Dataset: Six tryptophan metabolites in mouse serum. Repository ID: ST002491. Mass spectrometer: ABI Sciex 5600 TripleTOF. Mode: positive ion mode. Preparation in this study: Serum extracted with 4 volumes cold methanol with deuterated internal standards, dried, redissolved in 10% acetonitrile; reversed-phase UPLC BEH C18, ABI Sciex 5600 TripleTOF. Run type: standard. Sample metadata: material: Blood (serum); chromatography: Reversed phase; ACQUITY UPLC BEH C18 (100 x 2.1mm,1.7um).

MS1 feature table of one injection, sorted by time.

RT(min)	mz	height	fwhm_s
4.06	223.062	1.4e2	16
4.06	285.881	1.2e2	21
4.06	314.144	1.1e2	13
4.06	253.836	5.8e1	18
4.10	436.343	1.8e2	18
4.10	393.296	1.4e2	18
4.10	293.855	1.3e2	26
4.10	125.962	1.2e2	16
4.10	294.861	9.8e1	10
4.10	67.998	8.6e1	39
4.10	171.149	8.0e1	34
4.10	193.084	7.4e1	21
4.10	210.942	7.3e1	21
4.10	56.155	6.5e1	65
4.10	84.994	6.3e1	41
4.10	253.179	6.1e1	21
4.10	69.044	3.8e1	49
4.10	101.963	3.4e1	28
4.10	75.044	2.7e1	31
4.15	257.148	1.8e2	21
4.15	131.967	1.3e2	41
4.15	301.141	1.3e2	16
4.15	158.096	1.1e2	13
4.15	179.105	3.6e1	21
4.19	241.882	5.9e1	31
4.19	161.012	3.5e1	49
4.23	149.076	4.5e2	8
4.23	194.074	4.4e2	10
4.23	217.063	3.0e2	8
4.23	310.208	4.5e1	26
4.23	139.111	4.2e1	23
4.23	90.490	3.5e1	34
4.28	212.032	5.4e2	8
4.28	162.054	2.7e2	21
4.28	231.994	2.3e2	13
4.28	181.085	1.8e2	16
4.28	234.013	1.8e2	13
4.28	116.049	1.7e2	8
4.28	185.115	1.0e2	36
4.28	253.182	1.0e2	16
